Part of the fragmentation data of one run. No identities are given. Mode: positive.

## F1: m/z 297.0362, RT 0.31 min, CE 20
# m/e|RelativeIntensity
136.0654|100.0
123.0149|34.5
167.0693|32.2
127.0511|31.0
168.0462|28.6
286.0701|27.4
198.0997|26.2
163.0782|25.0
125.0632|23.8
160.0504|23.8
255.1183|22.6
209.0490|21.4

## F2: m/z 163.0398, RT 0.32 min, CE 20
# m/e|RelativeIntensity
104.0487|100.0
136.0298|93.3
121.0738|80.0
163.0362|66.7
103.0061|60.0

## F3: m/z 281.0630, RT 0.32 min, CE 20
# m/e|RelativeIntensity
179.0172|100.0
117.0740|65.3
179.0319|54.6
111.0489|53.3
123.0508|37.3
134.0380|36.0
206.0513|36.0
163.0491|33.3
164.1493|33.3
147.0361|32.0
203.1534|28.0
263.0908|28.0
135.0409|26.7
142.9609|26.7
145.0278|26.7

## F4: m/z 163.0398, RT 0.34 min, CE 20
# m/e|RelativeIntensity
137.0685|100.0
106.0685|78.3
111.0466|78.3

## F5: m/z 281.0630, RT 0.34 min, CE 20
# m/e|RelativeIntensity
209.0473|100.0
106.0501|61.5
128.0395|61.5
116.0409|56.4
121.0359|56.4
147.0414|56.4
107.0563|53.9
117.0692|53.9
224.9121|53.9
128.0663|51.3

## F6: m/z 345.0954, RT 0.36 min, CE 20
# m/e|RelativeIntensity
284.0659|100.0
345.0932|94.8
136.0167|53.4
269.0506|37.6
285.0723|25.8
330.0655|24.8
157.0720|24.1
312.0540|21.9
133.0284|17.8
312.0789|17.8
257.0742|16.4
136.0239|14.1
241.0414|13.3
151.0406|12.5
313.0763|11.5
257.0555|11.2
330.0851|11.0
259.0453|10.8
108.0233|10.7
331.0717|9.6
329.0700|9.2
313.0437|9.0
315.0460|8.8
213.0491|8.2
285.0448|7.6
141.1248|7.0
168.0615|6.5
196.0487|5.5

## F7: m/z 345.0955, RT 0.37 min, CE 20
# m/e|RelativeIntensity
284.0668|100.0
312.0693|72.4
330.0716|59.5
284.0815|56.7
313.0721|36.5
331.0765|32.9
136.0139|32.4
108.0230|31.7
133.0305|28.7
269.0360|24.4
302.0325|21.7
285.0817|19.9
185.0676|19.0
245.0534|19.0
288.0650|19.0
149.0622|16.3
185.0592|16.3
270.0456|15.4
258.0794|15.1
301.0235|14.2
140.0110|13.3
188.8484|13.3
315.0627|13.3
256.0662|12.4
275.0565|12.4
145.0300|11.2
129.0685|10.9
151.0730|10.6

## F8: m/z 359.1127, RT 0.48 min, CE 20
# m/e|RelativeIntensity
326.0790|100.0
298.0801|55.4
343.0941|45.5
162.0731|35.0
147.0451|32.6
326.0936|31.5
344.0927|23.5
299.0941|22.0
151.0431|19.5
162.0620|19.2
315.0964|17.4
327.0891|13.9
282.0522|13.5
247.9580|12.7
163.0794|12.4
184.0465|12.4
136.0091|12.3
298.1015|11.5
136.0234|9.8
109.0246|9.3
148.0532|9.1
164.0816|8.6
315.0852|8.3
227.1422|7.7
211.0646|5.8
283.0613|5.8
345.0948|5.8
165.0616|5.7

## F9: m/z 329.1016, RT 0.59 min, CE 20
# m/e|RelativeIntensity
329.1043|100.0
313.0701|81.3
268.0742|43.1
296.0675|41.7
314.0791|34.0
268.0582|30.3
240.0772|20.9
271.0610|15.0
285.0712|14.9
285.0857|12.5
136.0176|8.8
212.0843|8.5
270.0574|8.5
167.0378|7.3
269.0730|7.2
297.0681|6.2
243.0289|5.7
214.0453|4.9
229.0413|4.5
154.0730|4.3
196.0535|4.3
135.0473|4.2
141.0786|4.2
108.0214|4.0
133.0598|3.8
168.0353|3.8
191.0797|3.8
200.0920|3.8

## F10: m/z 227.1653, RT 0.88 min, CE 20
# m/e|RelativeIntensity
111.0375|100.0
125.0578|82.2
127.0781|72.7
181.1257|68.8
109.1048|66.9
111.0526|65.0
107.0898|57.4
153.1372|57.4
125.0656|51.7
163.1097|45.9
108.0896|42.1
109.0149|40.2
124.0246|40.2
111.0418|38.3

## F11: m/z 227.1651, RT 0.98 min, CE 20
# m/e|RelativeIntensity
111.0525|100.0
119.0809|67.8
126.0718|63.3
135.0745|61.1
135.1158|55.7
146.1081|52.2
112.0565|45.5
163.1113|37.8
106.0753|36.7
111.0435|35.6
145.1028|34.5
123.0835|27.8
125.0635|22.2
188.1403|22.2
167.0701|21.1
135.1087|20.3
107.0868|20.0
153.1308|20.0

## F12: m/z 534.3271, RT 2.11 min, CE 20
# m/e|RelativeIntensity
353.2605|100.0
203.0569|85.3
237.2215|73.2
397.2647|65.6
397.2396|49.3
203.0482|42.8
123.1184|22.5
238.2298|20.1
354.2716|19.5
238.2196|17.2
353.2837|17.0
237.2026|14.6
111.1156|12.2
121.1053|10.7
159.0687|10.2
111.1240|9.6
219.2063|9.3
219.2250|7.5
398.2801|7.2
204.0608|7.0
398.2569|6.8
199.1718|6.5
137.1371|5.7
330.1194|5.5
354.2557|5.5
137.1302|5.2
153.1289|5.0
112.1235|4.5

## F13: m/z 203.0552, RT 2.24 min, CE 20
# m/e|RelativeIntensity
163.0713|100.0

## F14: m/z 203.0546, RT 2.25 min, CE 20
# m/e|RelativeIntensity
149.0240|100.0

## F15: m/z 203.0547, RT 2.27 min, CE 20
# m/e|RelativeIntensity
169.3001|100.0
144.0751|18.1
104.8772|12.5

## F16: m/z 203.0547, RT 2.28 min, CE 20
# m/e|RelativeIntensity
105.0149|100.0

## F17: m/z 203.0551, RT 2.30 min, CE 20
# m/e|RelativeIntensity
137.1775|100.0
186.1012|47.4

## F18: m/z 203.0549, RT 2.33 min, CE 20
# m/e|RelativeIntensity
142.5847|100.0
172.7520|80.7
189.1366|77.4
121.1029|64.5
148.7638|58.1

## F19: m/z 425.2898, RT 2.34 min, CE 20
# m/e|RelativeIntensity
425.2943|100.0
286.2220|76.3
109.1030|47.7
339.2958|46.7
149.1270|42.7
121.0992|37.2
111.1124|18.9
340.2867|18.7
105.0682|17.3
122.1084|16.7
283.2817|14.7
152.1525|14.3
247.2444|14.3
331.2619|13.3
111.1046|11.7
121.1075|10.8
112.0752|10.0
124.1170|9.7
166.1735|9.3
177.1747|9.3
207.1980|9.0
112.1296|8.3
171.0657|8.3
205.1198|7.7
367.2986|7.7
248.2412|7.3
407.2827|7.3
135.1255|7.0

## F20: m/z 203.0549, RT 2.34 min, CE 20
# m/e|RelativeIntensity
130.0729|100.0
191.1326|69.2

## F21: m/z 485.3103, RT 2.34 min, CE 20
# m/e|RelativeIntensity
425.2897|100.0
426.2914|24.0
121.1025|6.1
135.1259|4.9
425.1852|4.3
135.1154|3.9
407.2784|3.7
123.1136|3.5
108.0983|3.1
137.1320|2.5
339.2928|2.3
149.1378|2.2
107.0845|2.2

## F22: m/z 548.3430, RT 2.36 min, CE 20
# m/e|RelativeIntensity
203.0550|100.0
251.2355|93.1
367.2829|70.5
411.2820|45.8
252.2379|26.4
368.2854|22.6
203.0391|16.5
123.1068|12.3
135.1204|9.5
233.2310|7.5
111.1178|6.6
233.2171|6.6
107.0901|6.5
121.0977|5.9
412.2837|5.5
109.1008|4.8
205.0623|3.9
125.1299|3.6
163.1456|3.5
111.1104|3.3
105.0217|3.2
393.2692|3.2
369.2872|3.1
234.2345|3.1
413.2842|3.1
252.2141|2.9
121.1046|2.7
117.0525|2.6

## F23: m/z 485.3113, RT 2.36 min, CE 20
# m/e|RelativeIntensity
425.2902|100.0
426.2921|30.8
339.2992|15.9
265.2559|9.8
121.1021|8.8
283.2563|6.7
135.1206|6.6
111.1147|5.6
391.2712|4.6
215.0548|4.0
427.2915|3.5
109.1009|3.1
135.1131|2.7
107.0885|2.7
123.1181|2.6
266.2021|2.6
137.1342|2.5
381.3167|2.4

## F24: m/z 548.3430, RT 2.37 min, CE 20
# m/e|RelativeIntensity
251.2373|100.0
367.2873|55.2
203.0593|45.0
203.0475|42.5
368.2510|25.1
411.2681|20.0
121.1050|14.5
367.2625|9.4
111.1210|9.2
252.2485|8.9
136.1137|7.2
135.1160|7.0
368.2775|5.8
233.2190|5.1
252.2373|4.9
117.0605|4.7
107.0867|4.4
411.3033|4.4
126.1005|4.2
149.1363|4.2
204.0520|4.2
192.1805|2.9
117.0516|2.8
151.0106|2.8
205.0601|2.6
149.1224|2.4
413.2692|2.4
161.0468|2.3

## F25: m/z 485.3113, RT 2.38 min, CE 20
# m/e|RelativeIntensity
425.2894|100.0
426.2945|26.5
339.2888|7.7
283.2599|6.6
265.2538|4.2
121.1039|4.0
135.1225|3.7
111.1198|3.4
149.1312|3.3
107.0849|3.1
177.1696|3.0
425.4619|2.5
427.2893|2.5
121.0969|2.5
109.0998|2.3
407.2767|2.2
340.2668|2.0

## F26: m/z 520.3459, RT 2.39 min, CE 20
# m/e|RelativeIntensity
425.2905|100.0
161.0437|33.8
426.2923|32.3
339.2853|31.8
265.2488|24.8
135.1185|9.2
340.2892|5.9
111.1183|5.8
266.2547|5.8
203.0446|5.4
427.2955|4.5
121.1037|4.0
162.0482|3.4
149.1304|3.3
427.2743|3.2
247.2371|3.2
121.0976|2.8
203.0549|2.7
109.1004|2.5
125.0988|2.2
283.2611|2.0

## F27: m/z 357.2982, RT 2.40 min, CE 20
# m/e|RelativeIntensity
117.0564|100.0
118.0524|11.4
190.1633|10.0
109.1237|8.2
118.0627|8.2
187.0517|8.2

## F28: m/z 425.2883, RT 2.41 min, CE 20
# m/e|RelativeIntensity
135.1213|100.0
265.2594|92.5
283.2592|74.1
149.1369|69.0
121.1063|56.5
164.1517|32.7
111.1205|26.5
143.0354|26.5
339.2996|23.1
135.0875|22.5
163.1530|21.1
247.2333|17.0
255.1877|16.3
149.1448|15.7
125.0019|15.6
139.1086|14.3
171.1425|14.3
216.0692|14.3
125.1029|13.6
125.1268|13.6
119.0478|12.2
165.0910|12.2

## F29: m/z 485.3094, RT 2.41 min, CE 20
# m/e|RelativeIntensity
425.2932|100.0
121.1057|24.8
339.2748|23.1
265.2492|17.8
111.1190|16.7
426.2996|7.8
135.1174|6.8
109.1024|4.4
425.2584|4.3
215.0542|3.8
248.2479|3.7
426.2798|3.5
215.0645|3.5
125.0960|3.3
427.2867|3.3
266.2611|2.7
107.0915|2.6
339.2994|2.6
227.2023|2.6
125.1322|2.2
175.1645|2.2

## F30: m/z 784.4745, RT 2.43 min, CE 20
# m/e|RelativeIntensity
643.4486|100.0
611.4228|90.4
277.1758|69.8
277.1875|68.5
644.4741|62.1
612.4449|46.6
784.4747|43.3
278.1738|38.8
752.4617|27.2
644.4299|24.9
278.1822|20.3
645.4525|14.5
203.1796|10.9
752.4238|8.6
613.4494|8.2
147.1098|7.7
231.1745|7.3
753.4418|6.3
613.4170|6.2
241.1540|6.0
179.1090|5.9
435.6730|5.6
184.0747|5.1
431.1838|5.1
213.1656|5.0
189.1321|4.7
137.0568|4.5
753.4030|4.4

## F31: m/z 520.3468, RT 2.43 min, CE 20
# m/e|RelativeIntensity
425.2878|100.0
426.2871|25.9
339.2905|24.1
161.0442|20.9
426.3051|11.2
265.2508|9.9
427.2957|9.9
105.0201|8.4
109.1030|6.6
340.2861|6.5
266.2571|5.9
121.1096|5.7
428.2616|5.2
107.0839|4.6
265.2718|4.6
121.0918|3.5
151.1185|2.5
104.1009|2.5
162.0487|2.3
283.2693|2.2
425.0633|2.1

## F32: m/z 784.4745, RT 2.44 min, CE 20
# m/e|RelativeIntensity
277.1806|100.0
643.4573|68.5
611.4208|44.0
612.4293|40.0
644.4661|39.4
784.4846|37.1
752.4417|22.3
613.4208|15.4
320.2307|13.4
149.0946|8.8
278.1779|8.6
278.2014|8.3
250.1804|8.0
645.4713|7.8
138.0614|7.2
250.1991|5.3
137.0588|5.1
335.2541|4.9
133.0993|4.5
221.1569|4.4
249.1745|4.0
440.2506|4.0
344.3260|3.9
231.1764|3.8
137.0721|3.6
137.1008|3.6
352.2479|3.4
249.1893|3.3

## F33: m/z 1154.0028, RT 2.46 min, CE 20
# m/e|RelativeIntensity
485.2448|100.0
372.1644|92.3
390.1729|71.8
604.3049|55.8
1148.3257|44.9
372.1384|40.1
673.3325|39.2
837.3966|33.3
1148.6538|31.4
373.1643|30.5
655.3244|29.8
966.1163|29.3
1015.1566|26.0
503.2520|25.7
392.1604|23.3
874.5563|22.2
1015.6437|21.9
838.3805|20.6
836.4050|20.4
289.1206|20.3
1128.2393|19.5
354.1482|19.2
1072.2012|19.1
727.2423|18.6
500.2721|18.5
836.3698|18.4
344.1705|18.3
1071.7079|18.3

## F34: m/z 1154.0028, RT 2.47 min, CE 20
# m/e|RelativeIntensity
485.2360|100.0
372.1577|85.5
390.1558|56.0
604.3021|52.8
503.2520|38.2
1149.0006|32.3
485.2575|29.7
655.2992|29.1
965.6302|27.6
1148.3062|25.2
837.3748|25.0
373.1661|24.5
673.3196|24.4
1001.4743|23.6
390.1741|23.5
289.1278|22.4
1148.6504|21.8
486.2347|21.3
1016.1556|21.0
1072.1896|20.8
1072.6711|18.8
899.6253|18.4
1147.9792|18.4
591.2025|17.7
604.3433|16.1
836.3847|15.8
373.1486|15.4
1015.1227|15.2

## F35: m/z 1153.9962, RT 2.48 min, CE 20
# m/e|RelativeIntensity
1148.3065|100.0
372.1580|92.2
261.1587|91.9
485.2477|85.9
1129.1985|64.8
390.1710|53.3
604.2853|47.8
373.1518|40.1
836.3815|39.0
1074.5375|38.6
503.2387|36.4
504.2665|35.6
503.2633|32.9
1016.1456|32.7
1148.6620|31.3
1073.1903|30.7
673.3070|29.0
486.2388|27.3
404.9228|25.9
655.2976|24.2
604.3221|22.9
458.2597|22.0
601.3741|22.0
1072.2200|21.1
391.1726|19.7
452.9531|19.7
1128.7648|19.2
345.1595|18.6

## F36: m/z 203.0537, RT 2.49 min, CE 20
# m/e|RelativeIntensity
155.0910|100.0
118.0571|72.0

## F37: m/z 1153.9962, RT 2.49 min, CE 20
# m/e|RelativeIntensity
818.3764|100.0
556.2390|60.9
372.1592|55.0
485.2552|32.4
800.3898|30.0
486.2632|17.5
899.6011|17.5
1015.6555|15.9
485.2226|15.3
383.3022|14.7
604.2996|13.7
816.4066|13.1
697.3292|12.8
893.5853|11.9
527.2925|11.6
466.3503|10.9
966.1185|10.6
1148.4724|10.3
975.9182|10.0
354.1475|9.7
475.2467|9.4
581.1370|9.4
876.8301|9.1
169.1315|8.8
465.2548|8.8
853.5796|8.4
966.0077|8.4
316.1682|8.1

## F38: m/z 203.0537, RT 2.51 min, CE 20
# m/e|RelativeIntensity
176.0857|100.0

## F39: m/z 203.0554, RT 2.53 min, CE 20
# m/e|RelativeIntensity
105.0165|100.0
159.0567|90.0

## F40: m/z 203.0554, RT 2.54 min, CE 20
# m/e|RelativeIntensity
117.0537|100.0

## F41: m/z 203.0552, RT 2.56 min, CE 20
# m/e|RelativeIntensity
105.0192|100.0
131.6916|40.7
153.5320|33.9

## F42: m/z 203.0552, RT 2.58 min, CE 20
# m/e|RelativeIntensity
105.0245|100.0
188.7113|76.6
139.9512|40.6

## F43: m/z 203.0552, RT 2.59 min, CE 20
# m/e|RelativeIntensity
153.7896|100.0
192.0889|89.2
138.1002|81.1
157.7416|48.7

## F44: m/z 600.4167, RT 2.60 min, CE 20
# m/e|RelativeIntensity
167.1106|100.0
171.1171|92.7
221.1571|86.6
133.1014|75.7
145.0998|74.1
107.0886|73.8
247.1624|68.6
209.1333|66.5
158.1042|62.5
133.0938|59.3
157.1077|53.7
255.1712|53.4
159.1128|48.5
121.1004|48.0
173.1355|47.9
183.1173|45.7
363.2199|44.2
233.1373|43.7
121.1081|43.1
226.1390|42.7
119.0896|42.4
197.1429|42.1
211.1435|41.7
109.1043|40.8
156.0911|40.2
178.1215|40.2
197.1296|38.0
143.0866|37.8

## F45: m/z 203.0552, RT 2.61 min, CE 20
# m/e|RelativeIntensity
191.0951|100.0
141.0674|66.7

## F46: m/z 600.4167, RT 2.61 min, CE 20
# m/e|RelativeIntensity
183.1197|100.0
107.0847|89.7
159.1158|88.2
204.1376|86.6
208.1286|85.6
157.1017|83.7
119.0880|82.3
143.0861|71.0
197.1293|60.5
105.0701|59.0
167.1105|58.0
209.2210|57.2
195.1382|56.2
203.1422|54.6
169.1022|53.4
287.1866|50.2
255.1748|49.8
145.1030|49.5
173.1040|49.1
221.1508|46.7
121.1002|44.9
223.1460|44.9
109.1041|41.3
123.0834|38.2
193.1058|37.8
121.0668|37.5
243.1527|36.7
235.1440|36.4

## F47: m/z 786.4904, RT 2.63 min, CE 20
# m/e|RelativeIntensity
277.1802|100.0
613.4402|70.0
645.4686|62.1
646.4718|34.3
614.4431|31.6
786.4856|30.0
137.0590|21.2
249.1761|15.8
754.4660|14.8
278.1851|8.4
231.1796|7.4
203.1835|6.9
320.2253|5.6
213.1629|5.3
135.1231|5.0
647.4727|4.5
278.1729|4.4
278.2027|4.3
613.3369|3.9
755.4793|2.5
615.4363|2.4
282.0620|2.2
231.1643|2.1
337.2794|2.1

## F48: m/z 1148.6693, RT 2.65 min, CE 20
# m/e|RelativeIntensity
356.1656|100.0
469.2475|91.8
487.2406|47.9
899.6102|37.8
374.1819|35.4
470.2502|34.8
487.2649|34.6
657.3284|34.1
1015.6218|31.7
930.5814|30.3
820.3704|28.7
639.3101|28.1
1072.1970|27.1
273.1254|26.4
588.3073|25.1
374.1667|24.9
1016.1254|24.5
1015.6705|22.9
1016.1768|18.9
1071.6862|17.7
821.4185|17.5
1137.6675|17.4
1128.7236|17.3
1015.1481|13.5
589.3251|13.5
570.2859|12.9
646.4069|12.4
488.2224|11.8

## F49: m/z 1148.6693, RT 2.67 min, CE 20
# m/e|RelativeIntensity
356.1672|100.0
469.2466|87.8
985.5175|67.6
657.3241|53.0
487.2518|48.9
356.1537|47.1
588.3011|40.9
820.3982|32.1
469.2683|31.3
470.2416|29.6
1016.1541|29.6
639.3128|28.4
502.3094|28.2
731.4801|26.1
374.1699|23.8
589.3154|23.3
1015.1401|22.9
273.1330|22.5
1015.6457|19.9
419.2334|19.8
1148.6603|19.2
783.4515|18.1
930.0713|17.3
1071.6473|16.5
1015.6072|16.0
1072.1967|15.9
1128.7227|15.4
874.0596|14.8

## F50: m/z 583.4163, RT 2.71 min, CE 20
# m/e|RelativeIntensity
583.4227|100.0
446.7126|49.3
185.1312|46.7
491.3481|43.5
121.1022|39.7
165.0936|32.1
221.1586|28.7
159.1159|28.5
157.1024|24.6
107.0844|22.2
119.0890|22.0
183.1172|21.0
173.1385|20.0
197.1244|19.6
145.0991|18.8
222.1421|17.4
137.0979|16.8
133.1057|16.7
191.1482|16.4
347.2417|16.0
142.0768|15.8
222.1556|14.0
175.1528|13.8
235.1402|13.8
403.3173|13.8
109.0977|13.6
417.2697|13.6
161.1295|13.0

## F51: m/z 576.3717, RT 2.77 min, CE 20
# m/e|RelativeIntensity
203.0555|100.0
279.2681|55.1
395.3174|43.3
439.3028|21.9
280.2668|8.2
396.3126|7.4
396.3315|7.1
440.3076|5.9
135.1180|5.5
123.1207|4.9
111.1218|4.8
121.1022|4.8
111.1159|4.4
204.0616|4.3
262.2742|3.9
117.0567|3.9
353.3142|2.9
121.0233|2.7
121.1104|2.3
108.0851|2.1

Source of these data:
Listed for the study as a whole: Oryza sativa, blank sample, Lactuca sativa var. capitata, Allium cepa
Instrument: Waters Xevo G2 Q-Tof
Sample: organism: Sesamum indicum; tissue: leaf, stem; growth med: soil (promix and vermiculite)
Data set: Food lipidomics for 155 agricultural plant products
